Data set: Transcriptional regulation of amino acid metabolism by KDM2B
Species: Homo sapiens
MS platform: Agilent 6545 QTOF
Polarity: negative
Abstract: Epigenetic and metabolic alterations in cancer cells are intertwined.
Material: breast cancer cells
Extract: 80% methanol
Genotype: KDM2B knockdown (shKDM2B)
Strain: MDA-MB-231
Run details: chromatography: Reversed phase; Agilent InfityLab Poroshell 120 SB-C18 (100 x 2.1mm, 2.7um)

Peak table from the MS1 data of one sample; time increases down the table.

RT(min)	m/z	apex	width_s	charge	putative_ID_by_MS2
1.18	427.7079	3.4e5	4	-
1.18	790.4286	3.4e5	3	-
1.18	694.4800	3.2e5	3	-
1.18	517.6417	3.1e5	3	-
1.19	397.7307	9.8e5	4	-
1.19	498.6392	9.2e5	3	-
1.19	399.7265	7.3e5	3	-
1.19	350.7859	7.0e5	7	-
1.19	486.6661	7.0e5	4	-
1.19	642.5778	6.6e5	4	-
1.19	484.6680	6.3e5	4	-
1.19	624.5870	5.6e5	3	-
1.19	513.6463	5.2e5	2	-
1.19	436.8521	4.8e5	3	-
1.19	354.7799	4.8e5	5	-
1.19	368.7499	4.6e5	3	-
1.19	601.5836	4.1e5	2	-
1.19	473.6536	4.0e5	3	-
1.19	367.7524	3.9e5	3	-
1.19	391.9115	3.7e5	3	-
1.19	451.8669	3.4e5	3	-
1.19	494.8116	3.4e5	3	-
1.19	497.6795	3.2e5	5	-
1.19	553.6086	3.2e5	3	1
1.19	483.6689	3.2e5	2	-
1.20	145.0607	9.0e6	3	-
1.20	330.8009	4.7e6	5	-
1.20	388.7595	4.2e6	5	-
1.20	260.9789	1.5e6	3	-
1.20	203.0197	1.3e6	4	-
1.20	181.0373	9.4e5	3	-
1.20	181.9650	9.0e5	4	-
1.20	262.9758	8.7e5	3	-
1.20	318.9375	5.7e5	3	-
1.20	320.9343	5.4e5	4	-
1.20	401.8590	5.0e5	3	-
1.20	399.8626	4.5e5	3	-
1.20	275.9935	4.1e5	3	-
1.20	393.9081	4.0e5	3	-
1.20	343.9000	3.3e5	3	-
1.20	333.9529	3.3e5	4	-
1.21	215.0325	8.7e7	4	1
1.21	212.8863	1.1e7	5	-
1.21	272.8427	7.2e6	4	-
1.21	204.0035	5.0e6	3	-
1.21	225.9857	2.3e6	3	-
1.21	124.0059	2.1e6	5	-
1.21	206.0010	1.6e6	3	-
1.21	168.0421	1.3e6	4	-
1.21	136.9164	1.1e6	5	-
1.21	448.7623	1.1e6	4	-
1.21	283.9447	1.1e6	4	-
1.21	128.0340	1.0e6	4	-
1.21	261.9633	8.6e5	3	-
1.21	132.0289	8.3e5	4	-
1.21	285.9418	7.3e5	4	-
1.21	118.0494	7.1e5	10	-
1.21	227.9830	7.0e5	4	-
1.21	292.0717	6.4e5	5	-
1.21	220.0320	6.4e5	4	-
1.21	263.9605	6.0e5	3	-
1.21	280.0356	5.8e5	3	-
1.21	288.8166	5.5e5	4	-
1.21	346.7746	5.4e5	5	-
1.21	332.9466	5.0e5	4	-
1.21	245.0431	4.2e5	4	-
1.21	395.9531	4.0e5	3	-
1.21	242.0510	3.9e5	3	-
1.21	341.9036	3.8e5	4	-
1.21	472.7408	3.7e5	3	-
1.21	319.9211	3.7e5	3	-
1.21	265.0207	3.4e5	3	-
1.21	380.9383	3.2e5	3	-
1.22	96.9680	7.1e7	5	-
1.22	154.9270	3.2e7	5	-
1.22	146.0447	2.6e7	4	1
1.22	132.9450	1.5e7	5	-
1.22	156.9242	1.0e7	5	-
1.22	135.0286	7.0e6	5	1	C4H7O5-
1.22	274.8868	6.0e6	4	-
1.22	126.9036	4.6e6	4	-
1.22	332.8458	3.7e6	3	-
1.22	266.0048	2.6e6	3	1
1.22	334.8432	2.4e6	4	-
1.22	392.8021	2.3e6	4	-
1.22	248.8630	2.1e6	5	-
1.22	250.8606	2.0e6	5	-
1.22	276.8837	2.0e6	4	-
1.22	277.0323	1.6e6	3	-
1.22	450.7596	1.5e6	4	-
1.22	244.0223	1.4e6	3	-
1.22	452.8043	1.1e6	3	-
1.22	334.9915	9.7e5	4	-
1.22	310.8638	9.1e5	5	-
1.22	385.9629	8.8e5	3	-
1.22	102.0545	8.3e5	4	-
1.22	454.8009	8.3e5	3	-
1.22	98.9723	6.7e5	5	-
1.22	287.9866	6.4e5	3	-
1.22	170.9010	6.4e5	5	-
1.22	323.9632	6.4e5	4	-
1.22	198.9173	6.3e5	4	-
1.22	381.9223	6.0e5	4	-
1.22	345.9446	5.9e5	3	-
1.22	187.0370	5.7e5	4	-
1.22	403.9029	5.6e5	3	-
1.22	219.0446	5.6e5	4	-
1.22	392.9499	4.7e5	3	-
1.22	383.9193	4.3e5	3	-
1.22	443.9214	4.2e5	3	-
1.22	243.0382	4.0e5	3	-
1.22	343.0909	4.0e5	5	-
1.22	307.1149	3.9e5	5	-
1.22	138.9134	3.8e5	5	-
1.22	344.7773	3.7e5	3	-
1.22	336.9892	3.4e5	3	-
1.22	367.1044	3.3e5	3	-
1.24	194.9456	9.2e6	4	-
1.24	216.9277	8.0e6	5	-
1.24	314.9050	2.6e6	4	-
1.24	336.8867	2.6e6	3	-
1.24	80.9734	2.1e6	8	-
1.24	176.9347	2.1e6	5	-
1.24	394.8460	2.0e6	3	-
1.24	142.9740	1.5e6	6	-
1.24	252.9046	1.5e6	4	-
1.24	434.8652	8.5e5	3	-
1.24	396.8421	7.4e5	3	-
1.24	456.8457	7.3e5	3	-
1.24	292.9235	7.2e5	3	-
1.24	363.9813	6.4e5	3	-
1.24	312.8610	6.3e5	5	-
1.24	412.8816	6.2e5	3	-
1.24	254.9018	6.0e5	4	-
1.24	512.7594	5.9e5	4	-
1.24	396.9919	4.7e5	3	-
1.24	196.8420	4.6e5	5	-
1.24	514.8054	4.3e5	3	-
1.24	570.7188	3.6e5	4	-
1.24	372.8639	3.5e5	3	-
1.24	306.9685	3.2e5	3	-
1.25	82.9526	2.0e6	5	-
1.25	84.9496	8.3e5	7	-
1.25	402.0109	3.3e5	8	-
1.25	197.0213	3.3e5	6	-
1.26	308.0989	9.1e5	5	1
1.26	726.0340	6.1e5	8	-
1.26	179.0552	4.8e5	8	-
1.27	606.0749	7.8e6	10	1
1.27	130.0609	1.3e6	4	-
1.27	166.0379	9.7e5	4	-
1.27	88.0389	8.9e5	4	-
1.27	166.9738	7.3e5	7	-
1.27	748.0171	4.0e5	8	1
1.27	184.9845	3.5e5	6	-
1.28	256.0589	7.3e6	6	1
1.28	197.8070	2.2e6	6	-
1.28	195.8101	1.8e6	5	-
1.28	168.9898	7.1e5	6	-
1.28	192.0329	6.1e5	6	-
1.29	160.8407	1.4e6	7	1
1.29	199.8043	1.0e6	6	-
1.29	164.8350	4.4e5	6	-
1.30	160.0605	3.4e5	4	-
1.32	161.0444	4.6e5	25	-
1.34	628.0571	1.9e6	10	1
1.34	686.0151	7.8e5	9	1
1.34	347.0750	7.4e5	6	1
1.34	338.9886	3.6e5	13	1
1.39	236.0233	3.3e5	5	-
1.40	105.0179	3.4e6	4	1
1.40	322.0445	1.6e6	4	-
1.40	563.9215	6.4e5	3	1
1.40	159.0094	5.5e5	11	-
1.40	565.0471	5.2e5	19	-	Uridine diphosphate glucose, C15H24N2O17P2 [M-H]-
1.40	380.0033	3.2e5	4	-
1.41	426.0227	3.2e7	4	1
1.41	483.9814	3.0e6	4	1
1.41	494.0091	1.4e6	3	1
1.41	448.0041	1.3e6	3	1
1.41	545.9821	9.4e5	3	1
1.41	558.0643	7.9e5	3	1	C15H22N5O14P2-
1.41	523.9987	7.0e5	3	1
1.41	199.0005	6.0e5	3	-
1.41	507.9591	5.8e5	3	1
1.41	567.9638	5.1e5	3	1
1.41	166.0167	4.7e5	3	-
1.41	515.9907	4.1e5	3	1
1.41	875.0335	4.1e5	3	1
1.41	853.0531	3.9e5	3	1
1.41	897.0144	3.9e5	3	1
1.41	604.0711	3.5e5	5	1
1.42	547.9563	5.1e5	4	1
1.43	133.0131	6.4e7	3	1
1.43	505.9881	7.1e6	13	1
1.43	442.0173	4.7e6	5	1	Guanosine diphosphate, C10H15N5O11P2 [M-H]-
1.43	402.9943	1.4e6	21	1
1.43	176.9348	1.2e6	17	-
1.43	582.0271	6.3e5	3	1
1.43	499.9753	4.7e5	6	1
1.44	115.0023	3.0e6	3	-
1.44	190.9720	2.7e6	3	-
1.44	527.9713	1.6e6	13	1
1.44	289.0174	1.2e6	3	-
1.44	87.0072	1.0e6	5	-
1.44	192.9690	9.7e5	4	-
1.44	252.9731	7.5e5	4	1
1.44	248.9311	5.7e5	3	-
1.44	201.0008	4.9e5	4	-
1.44	270.9134	4.7e5	4	-
1.44	742.0676	4.6e5	4	1
1.44	250.9286	3.5e5	3	-
1.44	585.9291	3.4e5	13	-
1.44	457.0495	3.2e5	3	1
1.46	323.0287	6.0e6	4	1
1.46	380.9878	7.9e5	4	1
1.48	146.0447	6.2e6	4	1
1.48	112.0390	1.1e6	6	-
1.48	190.0171	1.1e6	6	-
1.48	204.0036	8.1e5	4	-
1.48	247.9764	4.2e5	4	-
1.49	212.8863	7.2e5	6	-
1.49	270.7981	4.0e5	6	-
1.50	189.0330	8.8e5	4	-
1.51	102.9554	2.5e6	18	-
1.54	145.0131	3.4e6	4	-
1.54	101.0229	1.0e6	6	-
1.54	202.9718	4.9e5	4	-
1.54	224.9541	3.5e5	4	-
1.56	346.0561	1.6e7	4	1
1.56	404.0149	2.8e6	4	1
1.56	414.0437	1.1e6	4	1
1.56	444.0332	6.5e5	4	1
1.56	461.9732	6.2e5	4	1
1.56	588.0744	5.4e5	5	1	GDP-L-fucose, C16H25N5O15P2 [M-H]-
1.56	466.0144	3.9e5	4	1
1.56	693.1196	3.6e5	4	-	C20H27N10O14P2-
1.56	472.0011	3.5e5	4	1
1.57	336.0876	4.6e5	4	1
1.59	112.9842	4.4e7	5	1
1.59	187.0717	1.1e6	4	1	Aceglutamide, C7H12N2O4 [M-H]-
1.59	226.9782	8.9e5	4	-
1.59	248.9599	6.2e5	5	1
1.59	134.0460	5.8e5	6	-
1.59	195.8101	4.5e5	9	-
1.59	180.9721	4.1e5	8	-
1.59	142.9950	4.1e5	8	-
1.59	248.0394	3.3e5	4	-
1.60	197.8070	6.9e5	9	-
1.60	199.8043	3.2e5	9	-
1.61	362.0506	2.1e6	4	1
1.61	386.0169	1.2e6	3	-
1.61	396.0452	6.0e5	4	-
1.61	388.0135	4.2e5	3	-
1.62	328.0586	6.6e6	8	1
1.62	364.0354	1.4e6	3	1
1.62	657.1259	6.9e5	6	1
1.62	206.0663	3.3e5	3	-
1.63	261.0726	4.8e5	4	-
1.64	306.0766	1.6e8	6	1
1.64	613.1597	2.9e7	3	1
1.64	338.0659	8.6e6	4	1
1.64	635.1411	4.3e6	6	1
1.64	920.2430	2.3e6	3	1
1.64	404.0541	2.1e6	6	1
1.64	272.0888	1.2e6	5	1	C10H14N3O6-
1.64	231.0618	9.5e5	4	1	C8H11N2O6-
1.64	342.0525	8.2e5	6	1
1.64	354.0616	7.4e5	4	1
1.64	304.0611	7.1e5	5	-
1.64	942.2278	6.2e5	5	1
1.64	711.1366	4.5e5	5	1
1.64	643.1718	3.6e5	4	1
1.64	1073.7871	3.5e5	3	2
1.66	969.1847	3.0e6	4	1
1.66	645.1489	8.8e5	4	1
1.66	322.0712	7.1e5	5	1
1.67	174.0397	1.3e7	4	1
1.67	481.1234	4.2e5	4	1
1.67	288.0656	3.7e5	6	-	C10H14N3O5S-
1.68	662.1030	5.5e6	5	1
1.68	186.0445	3.3e6	4	-
1.68	540.0529	7.0e5	6	1
1.68	991.1661	4.7e5	5	1
1.68	694.1292	3.4e5	4	1
1.69	89.0229	1.9e8	4	1
1.69	187.0408	1.2e7	5	1
1.69	698.0791	8.0e5	4	1
1.69	135.0284	6.9e5	6	1
1.69	179.0548	5.5e5	3	-
1.69	119.0334	4.1e5	5	-
1.69	124.9997	3.5e5	5	-
1.70	201.0370	3.4e6	4	1
1.70	87.0072	7.9e5	18	-
1.70	173.0249	7.2e5	5	-
1.70	115.0194	6.5e5	5	-
1.70	148.0425	5.4e5	6	-
1.70	396.0453	3.8e5	4	1
1.71	157.0106	2.9e6	5	1
1.71	148.9789	7.9e5	5	-
1.71	386.0168	5.1e5	5	-
1.71	208.9826	4.1e5	4	-
1.72	245.0470	4.1e5	2	-
1.74	527.9711	5.2e5	13	1
1.74	401.0161	3.2e5	7	1
1.75	167.0199	1.7e6	4	1	C5H4N4O3 [M-H]-
1.75	303.0329	4.0e5	4	-
1.76	191.0185	5.3e7	5	1
1.76	248.9777	1.9e6	6	1
1.76	111.0072	1.5e6	5	-
1.76	405.0278	1.4e6	4	1	C18H13O9S-
1.76	270.9599	6.3e5	6	1
1.76	213.0005	4.7e5	4	1
1.76	427.0102	4.6e5	4	1
1.77	259.0068	1.2e6	5	1	C7H8NaO9-
1.77	217.0156	8.6e5	4	-
1.77	310.9786	4.6e5	6	1
1.77	280.9886	4.4e5	5	1
1.81	92.9264	9.6e5	11	-
1.81	102.9553	8.7e5	10	-
1.81	94.9235	6.1e5	11	-
1.81	164.9560	3.5e5	11	-
1.81	142.9949	3.3e5	13	-
1.82	154.9270	4.6e5	12	-
1.83	168.0654	2.3e6	4	1
1.86	468.1297	5.9e6	5	1
1.86	490.1110	6.6e5	5	1
1.88	290.0880	1.8e6	7	1	C11H16NO8-
1.91	166.0080	5.4e5	5	-
1.92	128.0341	1.5e8	5	1
1.92	257.0775	1.2e7	3	1	C10H13N2O6-
1.92	279.0598	7.4e6	4	1
1.92	226.0115	1.8e6	5	1	C5H9NO7P-
1.92	164.0107	1.8e6	5	-
1.92	430.0836	6.6e5	4	1
1.92	232.0267	5.9e5	4	1
1.92	174.0396	5.4e5	5	-
1.94	185.9928	2.5e6	7	1
1.94	288.8765	7.4e5	7	1
1.94	175.0408	3.3e5	22	-
1.95	196.0216	2.5e6	7	1
1.96	159.0094	4.8e5	144	-
1.96	173.0082	2.2e6	4	-
1.96	197.8070	1.7e6	9	1
1.96	195.8101	1.4e6	8	-
1.96	444.0702	3.7e5	9	1
1.98	422.0883	2.7e6	9	1
1.99	160.0605	1.5e6	4	-
2.00	102.9554	4.2e5	5	-
2.00	92.9264	3.3e5	5	-
2.02	217.1188	1.8e6	4	1
2.03	148.9513	2.5e6	5	1
2.04	611.1448	2.5e7	5	1
2.04	633.1263	2.7e6	5	1
2.05	306.0765	1.5e6	5	1
2.05	338.0658	3.5e5	5	-
2.07	188.0554	2.7e7	5	1
2.07	256.0434	4.0e5	4	1
2.07	144.0654	3.6e5	5	-
2.07	377.1205	3.2e5	4	-
2.08	115.0022	3.0e6	5	1
2.08	246.0149	3.2e5	5	1
2.09	208.0274	1.5e6	5	1	C6H10NO5S-
2.09	318.0759	1.2e6	4	1	C11H16N3O6S-
2.11	289.0675	3.2e6	4	1
2.11	279.0387	2.8e6	4	1
2.11	243.0616	2.8e6	4	1
2.11	151.0250	1.3e6	4	1
2.11	424.1355	4.3e5	4	1
2.11	299.0374	3.6e5	4	-
2.12	180.0657	1.3e7	4	1
2.12	383.1227	1.8e6	3	1	C18H20N2NaO6-
2.12	248.0535	1.4e6	5	1	C10H11NNaO5-
2.12	361.1407	8.9e5	3	1	C18H21N2O6-
2.12	238.0247	6.8e5	4	1
2.12	196.0606	3.7e5	4	-	C9H10NO4-
2.12	216.0425	3.6e5	4	-
2.12	226.0712	3.2e5	4	-	C10H12NO5-
2.13	320.0623	7.8e6	4	1	C11H14NO10-
2.13	342.0445	8.0e5	4	1	C11H13NNaO10-
2.15	302.0519	7.1e5	4	1	C11H12NO9-
2.16	260.0232	5.0e5	4	-
2.17	117.0179	1.4e7	4	1
2.17	294.0585	5.2e5	4	1	C9H16N3O4S2-
2.17	185.0057	3.1e5	4	-
2.21	148.0062	5.9e5	4	-
2.22	246.0167	4.4e5	4	-
2.23	303.0829	5.0e5	4	1	C11H15N2O8-
2.24	147.0286	3.6e5	6	-
2.25	197.8070	1.6e6	7	-
2.25	195.8101	1.3e6	7	1
2.26	199.8043	7.5e5	7	-
2.31	320.0922	4.1e6	4	1
2.31	773.1975	5.4e5	5	1
2.34	130.0497	3.5e6	4	1
2.34	88.0389	3.5e5	4	-
2.35	175.0409	3.9e5	14	-
2.42	383.1146	2.1e6	4	1
2.45	197.8070	1.2e6	4	1
2.45	195.8102	9.8e5	4	1
